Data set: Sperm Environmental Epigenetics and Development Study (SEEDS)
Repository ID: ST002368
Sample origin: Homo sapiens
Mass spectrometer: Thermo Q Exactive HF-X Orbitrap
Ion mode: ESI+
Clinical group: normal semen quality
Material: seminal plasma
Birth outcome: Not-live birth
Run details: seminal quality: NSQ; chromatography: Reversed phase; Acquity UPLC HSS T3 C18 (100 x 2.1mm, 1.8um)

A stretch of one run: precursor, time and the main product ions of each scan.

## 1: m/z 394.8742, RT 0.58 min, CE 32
m/z 106.9510=33;122.9246=473;164.9299=35;174.9383=18;180.9027=34;190.9125=51;191.0768=999;214.9485=29;220.9565=14;238.9668=52;242.9254=14;258.9022=17;259.0639=50;302.9629=18;325.9994=60;327.0569=55

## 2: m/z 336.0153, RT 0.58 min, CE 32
m/z 180.9044=14;200.0408=999;240.0330=10;290.0085=11

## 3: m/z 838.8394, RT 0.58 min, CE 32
m/z 90.9768=342;96.9219=21;106.9515=35;112.8966=26;114.8939=19;122.9253=65;158.9644=456;191.0768=145;200.0413=36;207.0519=68;216.0158=24;226.9517=999;242.9269=19;294.9394=82;362.9269=363;430.7802=18;430.9143=365;498.9023=69

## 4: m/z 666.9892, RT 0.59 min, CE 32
m/z 90.9770=68;96.9220=48;106.9507=107;112.8956=103;114.8932=53;122.9247=285;158.9636=58;174.9384=61;191.0767=999;200.0418=103;207.0511=72;216.0152=43;226.9525=71;242.9261=197;258.8990=180;259.0650=67;327.0513=460;395.0210=44

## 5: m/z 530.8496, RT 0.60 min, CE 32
m/z 80.9480=77;82.9448=66;112.8958=93;114.8937=61;120.0036=61;150.0138=251;164.9306=83;165.9879=62;186.9120=79;191.0768=437;200.0408=999;201.0430=86;207.0494=60;216.0150=89;219.0833=317;260.8455=62;325.9941=101;327.0583=104

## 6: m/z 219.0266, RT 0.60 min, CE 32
m/z 62.9820=104;80.9481=18;82.9450=550;86.9931=85;90.9768=179;159.0274=17;159.0507=999;177.0613=528;201.0731=23;202.0569=73

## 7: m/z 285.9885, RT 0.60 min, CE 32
m/z 62.9820=21;120.0034=139;150.0140=999;169.9859=26;180.9041=50;218.0035=12

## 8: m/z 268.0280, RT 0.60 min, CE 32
m/z 50.0074=12;62.9820=39;80.9479=17;82.9447=25;110.0716=20;112.8955=16;120.0034=160;150.0140=981;164.9298=87;169.9855=13;199.9585=14;199.9912=646;200.0408=999;207.9733=57;209.0900=12;222.1060=23;231.9398=23;250.1020=20

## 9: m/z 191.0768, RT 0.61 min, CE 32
m/z 62.9825=104;173.0295=999;191.0765=607

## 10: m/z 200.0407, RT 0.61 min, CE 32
m/z 62.9817=32;200.0405=999

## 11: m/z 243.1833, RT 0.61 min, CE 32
m/z 104.1071=999;110.0714=15

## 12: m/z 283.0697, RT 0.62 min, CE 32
m/z 70.7628=11;99.0044=6;147.1344=7;283.0699=999

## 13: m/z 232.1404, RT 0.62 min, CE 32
m/z 70.0652=999;74.0600=51;84.0810=57;99.0922=60;100.0500=43;106.0499=74;115.0864=38;116.0339=42;116.0706=70;127.9825=29;129.1017=34;145.0609=172;158.0934=69;163.0715=99;173.0914=77;175.1197=53;214.1171=32;215.1135=97

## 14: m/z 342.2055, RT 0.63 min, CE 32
m/z 104.1071=999

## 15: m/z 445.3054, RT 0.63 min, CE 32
m/z 60.0812=12;104.1070=999

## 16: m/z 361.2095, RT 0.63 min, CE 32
m/z 104.1071=999

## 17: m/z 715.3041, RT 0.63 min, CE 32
m/z 131.1181=24;239.1060=999;477.2060=23

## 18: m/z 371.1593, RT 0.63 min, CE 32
m/z 131.1184=50;133.0610=41;239.1060=999

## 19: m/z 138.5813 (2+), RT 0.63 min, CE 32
m/z 56.0498=171;70.0469=42;84.0445=999;84.0808=893;85.0285=115;85.0477=46;85.0844=49;96.0442=61;107.0654=184;107.5677=32;115.5785=158;116.0804=25;129.1017=52;130.0501=25;130.0864=770;131.0894=52;147.1129=229;150.0911=45

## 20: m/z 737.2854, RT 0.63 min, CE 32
m/z 104.1069=11;239.1066=26;258.1110=16;261.0876=999;499.1867=99

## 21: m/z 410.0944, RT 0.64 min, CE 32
m/z 104.1071=999;146.9808=132;226.0698=110;227.0710=91;240.0989=142;256.0027=87

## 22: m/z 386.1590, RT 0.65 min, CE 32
m/z 84.0440=21;85.0873=17;130.0512=27;131.1194=35;184.0753=53;239.1059=999;239.1613=36;240.1103=61

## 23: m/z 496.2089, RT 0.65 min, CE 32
m/z 104.1069=928;125.0001=59;184.0732=54;258.1100=999;258.1672=75

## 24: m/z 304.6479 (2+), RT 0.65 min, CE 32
m/z 56.0496=145;74.0602=602;84.0446=256;84.0808=274;102.0551=80;129.1024=999;140.0713=164;168.0648=99;185.0914=114;203.1028=405;216.1341=272;231.0978=166;291.1656=80;295.6430=121;304.6476=126;378.1985=428;489.2291=89;507.2429=108

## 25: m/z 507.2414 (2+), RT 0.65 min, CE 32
m/z 84.0808=68;110.0714=501;129.1022=69;235.0819=42;253.0929=84;328.6594=70;392.7068=279;393.2084=88;404.2303=64;443.1947=82;450.2206=42;498.2383=94;498.7294=173;499.2284=63;507.2421=999;519.2505=56;532.3212=76;647.3479=98

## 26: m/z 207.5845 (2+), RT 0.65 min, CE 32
m/z 60.0446=91;74.0601=123;84.0444=999;102.0549=88;110.0714=245;120.0659=162;130.0500=134;148.0601=64;153.0659=60;156.0770=255;172.0595=49;189.0868=114;189.5738=145;190.0689=66;198.5799=66;221.1033=165;249.0982=323;267.1088=320

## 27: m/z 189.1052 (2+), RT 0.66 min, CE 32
m/z 56.0499=214;74.0600=346;76.0759=999;84.0445=936;84.0807=398;86.0602=232;109.0280=334;110.0718=174;124.0397=320;126.0431=190;129.1026=511;130.0500=414;130.0864=360;133.0651=242;161.0598=423;170.9141=376;221.1017=187;258.1449=245

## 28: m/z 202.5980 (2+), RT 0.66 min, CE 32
m/z 50.7600=98;50.7654=115;112.1123=577;129.1388=999

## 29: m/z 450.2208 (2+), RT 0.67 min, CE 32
m/z 110.0714=364;136.0871=59;187.0719=60;225.0979=139;236.0659=85;253.0915=292;270.9687=177;368.1156=63;386.1684=111;392.7054=194;393.2123=76;404.2259=96;441.2137=144;441.7099=94;450.2226=999;519.2594=89;532.3279=66;647.3469=154

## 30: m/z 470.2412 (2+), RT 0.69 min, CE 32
m/z 84.0443=88;88.0394=68;101.0710=76;110.0715=173;129.1022=68;133.0609=177;221.1019=41;244.0926=80;340.1864=40;403.7242=41;404.2177=75;412.7293=70;425.7184=49;431.2722=103;461.2318=46;461.7296=83;470.2417=999;568.3322=105

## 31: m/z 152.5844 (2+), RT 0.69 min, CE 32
m/z 56.0497=157;60.0559=127;70.0653=199;84.0445=899;85.0286=127;85.0476=33;97.0654=26;98.0662=70;107.0488=35;112.0873=175;116.0711=135;121.0687=235;129.5815=181;130.0991=68;135.1172=24;158.0924=105;175.1192=999;176.1227=59

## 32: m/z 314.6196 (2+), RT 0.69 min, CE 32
m/z 70.0289=251;84.0444=597;84.0808=256;88.0394=999;110.0714=906;129.1023=214;133.0607=367;269.8131=276;276.7975=217;282.4720=550;282.8059=307;284.6699=318;302.1508=331;302.4838=212;339.6943=273;340.1873=447;404.2165=240;431.2731=267

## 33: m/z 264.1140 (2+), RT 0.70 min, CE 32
m/z 84.0445=12;88.0391=15;90.0550=79;91.0590=19;110.0719=15;132.0770=999;133.0800=350;156.0786=11;186.0764=11;225.5888=16;246.0980=16

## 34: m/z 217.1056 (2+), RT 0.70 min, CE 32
m/z 70.0654=50;84.0444=999;102.0551=70;112.0866=37;116.0709=85;143.5791=45;154.0612=34;158.0929=37;175.1191=276;195.0777=33;199.0950=193;199.5973=37;208.1010=59;227.1035=30;269.1262=37;286.1509=475;287.1532=59;304.1614=196

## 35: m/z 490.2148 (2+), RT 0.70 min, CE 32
m/z 84.0443=81;84.0808=183;88.0393=114;110.0714=356;129.1022=227;133.0609=269;167.0928=83;195.0875=166;227.0667=60;244.0922=122;266.1602=58;276.1554=112;314.1355=63;416.6882=154;417.1894=66;481.2076=85;481.7086=91;490.2150=999

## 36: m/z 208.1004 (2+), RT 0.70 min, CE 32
m/z 60.0558=30;70.0652=71;84.0444=999;85.0480=33;112.0868=36;115.0865=29;116.0708=104;143.5796=39;154.0618=49;158.0928=36;175.1189=210;195.0783=30;199.0951=51;227.1037=41;269.1238=43;286.1509=349;287.1464=41;304.1624=120

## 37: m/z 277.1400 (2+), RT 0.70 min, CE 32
m/z 70.0651=137;84.0808=422;88.0390=90;110.0714=999;127.0865=132;129.1023=545;131.0907=71;134.0448=230;147.1124=79;148.1158=87;155.0812=81;167.0925=97;195.0876=295;210.6206=92;219.6265=151;226.1553=104;268.6267=108;277.1404=618

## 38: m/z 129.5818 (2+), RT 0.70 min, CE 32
m/z 56.0497=38;60.0560=13;70.0655=24;72.0811=14;83.0604=493;84.0445=999;84.0809=199;85.0284=21;102.0547=15;104.3293=11;112.1120=65;138.7063=12;175.1204=13

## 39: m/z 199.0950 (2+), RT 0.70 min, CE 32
m/z 70.0652=74;74.0965=26;84.0444=999;85.0477=30;112.0872=52;115.0871=34;116.0707=109;143.5788=30;154.0620=63;158.0925=23;175.1190=45;176.0933=34;181.0616=60;227.1031=66;252.0982=37;269.1250=49;286.1506=430;287.1524=49

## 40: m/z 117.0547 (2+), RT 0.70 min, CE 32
m/z 57.0340=12;58.0654=32;59.0732=39;69.0336=28;70.0652=287;71.0687=999;72.0808=79;73.0285=27;74.0970=11;84.9598=14;99.0441=11;100.1121=47

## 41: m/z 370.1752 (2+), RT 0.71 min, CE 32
m/z 84.0444=122;84.0810=44;88.0397=41;90.0550=67;101.0711=35;110.0714=126;129.1021=33;132.0768=999;133.0607=58;151.9830=31;195.0874=31;232.1410=47;241.0305=54;304.1540=30;304.6501=40;363.8294=29;364.1606=26;497.2618=34

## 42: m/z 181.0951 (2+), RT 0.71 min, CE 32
m/z 70.0290=245;81.0337=159;84.0445=479;85.0288=52;96.0441=47;108.0443=121;109.0286=219;126.5765=77;127.0980=45;135.0558=170;136.0395=999;139.0506=234;149.5797=194;153.0662=351;172.5838=81;175.1197=87;181.0980=50;232.1416=80

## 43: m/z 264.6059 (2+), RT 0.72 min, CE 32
m/z 70.0290=40;84.0445=75;88.0394=149;90.0550=77;110.0714=121;132.0770=999;133.0601=40;133.0817=41;136.0394=37;156.0771=135;189.5739=56;198.5796=58;217.0767=68;226.0822=271;226.5833=50;249.0979=55;267.1082=77;396.1524=44

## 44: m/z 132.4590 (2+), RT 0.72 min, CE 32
m/z 90.0551=999;91.0579=27;114.0663=34

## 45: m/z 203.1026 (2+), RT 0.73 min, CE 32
m/z 60.0447=40;70.0651=38;84.0445=188;84.0810=73;96.0444=72;97.0285=41;98.0601=94;112.1122=265;116.0706=44;126.0552=519;129.1388=492;130.0502=68;138.0551=999;140.0707=44;144.0657=455;162.5816=37;168.0658=190;186.0761=143

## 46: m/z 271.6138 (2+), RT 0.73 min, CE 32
m/z 70.0654=284;84.0445=999;84.0808=135;96.0445=877;110.0713=662;112.0873=140;118.1227=555;142.0475=256;156.0763=254;170.0427=145;181.1171=289;195.0768=592;212.1044=320;225.1058=809;227.0639=315;254.6087=162;286.1518=140;397.1844=285

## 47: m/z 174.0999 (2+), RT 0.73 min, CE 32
m/z 82.0649=44;84.0445=226;84.0809=438;85.0702=63;105.5837=222;106.0849=45;110.0600=74;119.5813=999;120.0827=124;128.0702=51;129.1023=57;130.0501=90;142.5841=271;165.5872=72;167.1185=55;195.1120=61;201.1261=41;218.1501=60

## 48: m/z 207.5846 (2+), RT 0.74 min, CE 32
m/z 84.0444=999;110.0714=332;130.0478=165;139.0559=145;141.0625=122;147.0724=73;153.0659=946;153.5678=81;156.0771=403;167.0634=254;176.0667=199;190.0663=310;190.1076=86;199.0710=93;221.1026=139;249.0984=230;267.1093=221;286.1476=130

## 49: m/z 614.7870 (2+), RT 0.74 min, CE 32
m/z 110.0714=399;129.1021=68;147.0764=33;156.0767=33;253.0942=77;482.1674=34;500.2519=183;500.7535=85;600.2966=96;600.6253=72;605.7835=68;606.2772=151;606.7641=38;614.7875=999;619.3578=31;730.3779=28;747.4122=63;862.4402=88

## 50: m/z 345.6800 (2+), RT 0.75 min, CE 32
m/z 56.0497=36;70.0654=119;74.0601=161;84.0448=57;102.0547=35;112.0862=82;115.0856=33;140.0703=32;166.1138=151;175.1192=151;203.1031=71;230.6347=171;302.0194=34;304.1596=32;323.6678=57;337.1703=41;345.6801=999;443.2418=55

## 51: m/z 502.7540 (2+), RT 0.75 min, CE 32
m/z 84.0445=140;84.0808=383;102.0549=81;129.1023=999;130.0500=158;147.0769=198;186.1233=132;217.0813=75;231.0963=67;234.1086=175;240.1371=60;373.7122=107;419.2259=91;440.2130=67;493.7491=716;494.2490=309;502.7550=883;618.3237=91

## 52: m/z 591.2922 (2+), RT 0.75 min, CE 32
m/z 84.0444=54;87.0553=53;101.0710=38;110.0715=103;115.0504=30;129.1023=42;132.0770=97;209.0556=30;226.0816=62;243.1090=46;431.2719=71;546.7679=32;568.3312=69;582.7796=114;583.2773=45;591.2934=999;824.4481=35;939.4860=43

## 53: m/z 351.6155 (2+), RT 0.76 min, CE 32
m/z 84.0444=803;84.0809=300;88.0397=145;101.0706=119;110.0715=999;126.0557=190;129.1022=283;130.0498=130;131.1178=140;147.0761=148;173.0560=116;181.0581=139;184.0443=198;193.0503=171;232.0607=279;241.0702=783;404.2144=120;431.2740=150

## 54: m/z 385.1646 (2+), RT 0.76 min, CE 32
m/z 84.0442=318;87.0555=366;88.0395=374;110.0715=999;126.0559=206;132.0770=377;138.0557=269;139.0586=263;156.0770=813;204.0852=251;205.0914=280;221.1035=233;226.0816=234;243.1083=162;249.1010=290;267.1093=236;368.1404=398;527.2216=224

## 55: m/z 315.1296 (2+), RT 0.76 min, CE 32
m/z 70.0288=218;84.0444=629;84.0808=189;88.0394=988;110.0714=999;129.1021=124;133.0609=414;221.1027=203;249.0977=180;267.6009=129;270.4747=177;276.1105=146;283.1341=535;283.4688=162;285.1705=125;302.8122=205;340.6859=150;405.2086=177

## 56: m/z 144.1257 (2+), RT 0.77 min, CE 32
m/z 58.0653=741;84.0810=999;99.0435=328

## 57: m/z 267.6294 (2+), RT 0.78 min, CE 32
m/z 74.0600=129;84.0445=195;110.0714=613;111.0741=33;156.0770=523;166.0609=89;175.1194=76;176.0821=281;177.0858=29;203.1028=49;204.0753=84;221.1033=673;222.1056=61;231.0916=32;249.0982=999;250.1006=113;304.1621=118;433.2027=92

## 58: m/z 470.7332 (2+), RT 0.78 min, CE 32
m/z 84.0443=55;88.0393=72;110.0714=213;129.1024=65;133.0608=199;227.0673=41;244.0940=78;284.6689=64;404.2188=44;404.7079=60;413.2219=50;426.2084=41;431.2757=100;461.7316=44;462.2293=67;470.7342=999;568.3352=97;697.3716=40

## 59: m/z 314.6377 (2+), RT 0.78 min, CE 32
m/z 70.0288=199;84.0445=407;84.0808=202;88.0394=805;110.0716=999;129.1029=130;133.0612=338;221.1027=213;249.0987=128;267.6019=127;270.1389=255;282.7998=580;283.1356=239;284.6685=200;302.4777=211;340.1859=136;404.7087=220;431.2706=178

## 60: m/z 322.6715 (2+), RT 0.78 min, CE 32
m/z 84.0441=54;84.0808=406;102.0550=34;129.1024=999;129.1244=30;130.1045=38;195.1123=34;204.1350=39;215.9949=53;216.1346=53;222.1250=58;223.1085=35;240.1345=95;276.0169=58;312.1651=31;314.1600=87;322.6715=793;405.2079=138

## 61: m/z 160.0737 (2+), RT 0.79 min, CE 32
m/z 55.0546=110;60.0810=456;83.0495=89;90.0386=25;101.0599=999;110.0709=57;114.0556=30;130.5560=46;136.0754=26;156.0768=33;302.8093=22

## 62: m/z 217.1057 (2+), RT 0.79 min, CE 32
m/z 70.0652=102;84.0444=999;84.0805=61;102.0551=97;106.0500=152;116.0705=89;130.0500=193;143.5793=71;162.5865=186;170.9138=198;175.1191=378;185.5904=101;188.9247=101;198.9096=60;199.0988=87;199.5888=71;286.1512=257;304.1625=215

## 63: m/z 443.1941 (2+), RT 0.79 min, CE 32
m/z 70.0651=68;87.0558=76;88.0399=80;110.0714=560;116.0710=67;175.1196=95;253.0920=81;328.6591=326;386.1740=127;391.1640=120;404.2206=139;425.6789=72;426.1707=76;434.1933=62;434.6847=219;443.1946=999;519.2578=209;656.3129=61

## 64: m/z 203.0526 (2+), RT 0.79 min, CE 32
m/z 84.0444=153;84.0809=132;100.0392=45;101.0712=43;102.0546=48;112.1121=525;114.0667=181;115.0699=249;116.0705=96;126.0553=144;129.1388=999;130.0497=49;138.0548=45;140.0708=126;144.0661=37;168.0652=44;171.5882=46;203.0521=994

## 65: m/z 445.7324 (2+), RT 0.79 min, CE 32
m/z 74.0601=127;84.0446=73;84.0807=169;102.0553=61;129.1026=231;140.0709=60;168.0663=71;185.0922=59;187.0726=53;191.0684=58;203.1032=235;204.1345=90;231.0982=127;240.1370=53;386.2067=63;403.2293=74;445.7334=999;660.3758=114

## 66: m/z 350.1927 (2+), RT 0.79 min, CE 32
m/z 84.0444=605;84.0813=327;101.0717=172;110.0715=684;126.0553=477;129.1024=999;130.0502=479;138.0560=306;147.0766=765;186.0764=181;186.1247=197;204.0874=313;240.1344=164;253.0935=223;341.6825=111;350.1974=739;368.1254=135;629.2173=217

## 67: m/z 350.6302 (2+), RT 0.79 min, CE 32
m/z 84.0443=620;84.0809=353;101.0710=213;102.0547=172;110.0716=938;126.0549=644;129.1023=999;130.0506=467;130.0850=241;138.0550=373;147.0770=831;168.0640=189;187.0600=184;204.0871=304;240.1339=192;253.0944=294;341.6767=224;629.2061=295

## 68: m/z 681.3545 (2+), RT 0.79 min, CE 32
m/z 101.0709=34;129.1021=354;185.0923=34;186.1250=32;203.1041=84;231.0986=107;239.1505=35;240.1358=99;275.1752=34;360.1544=28;490.2694=29;566.3177=68;608.3204=116;608.8282=27;672.8525=36;681.3624=999;874.4895=42;1206.8832=29

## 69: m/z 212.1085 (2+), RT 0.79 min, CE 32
m/z 80.0495=999;84.0445=550;85.0277=180;98.9752=191;109.0760=302;110.0716=888;124.0882=191;126.0549=708;130.5253=251;139.5311=385;155.5335=317;156.0775=507;164.5387=486;168.0630=223;170.0936=203;189.1064=255;200.0258=209;200.9833=194

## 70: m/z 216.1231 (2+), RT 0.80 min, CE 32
m/z 70.0653=52;72.9371=38;84.0444=51;84.0811=40;100.0394=73;127.9798=61;142.0504=59;155.9744=70;170.0456=73;170.9145=117;173.9851=702;180.1023=99;185.9021=64;188.9250=107;197.9859=114;198.1129=140;199.0695=39;216.1239=999

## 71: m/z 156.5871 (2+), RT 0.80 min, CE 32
m/z 57.0338=21;68.9973=13;83.0128=121;83.0603=24;84.0448=11;85.0283=61;93.0448=12;95.0606=54;101.0234=23;110.0251=28;110.0715=999;111.0061=32;111.0556=33;111.0747=64;113.0235=19;114.0553=17;129.0184=95;139.0032=18

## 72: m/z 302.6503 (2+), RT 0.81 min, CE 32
m/z 70.0653=201;76.0391=228;84.0445=999;102.0551=276;110.0717=212;112.0999=499;126.0544=200;130.0501=331;141.0657=339;159.0764=520;171.0769=212;173.0568=195;181.0608=410;187.0719=612;191.0655=245;199.0709=182;227.0661=477;284.0994=195

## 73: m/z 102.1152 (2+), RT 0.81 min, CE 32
m/z 56.0498=591;57.0339=65;57.0577=72;58.0654=131;60.0447=999;71.0731=342;71.5749=22;72.0809=170;74.0603=33;84.0162=82;84.0444=156;84.0807=74;84.9599=191;85.0285=389;85.0645=26;85.0887=153;87.0681=140;112.1120=121

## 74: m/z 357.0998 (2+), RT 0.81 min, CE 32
m/z 84.0446=282;126.0549=546;138.0550=472;152.0713=219;158.9959=235;168.0656=174;170.9964=316;201.0070=184;202.5467=533;204.0870=477;211.5523=372;261.0283=668;274.0884=352;279.0379=560;292.1021=454;348.0956=537;357.1005=999;362.0760=603
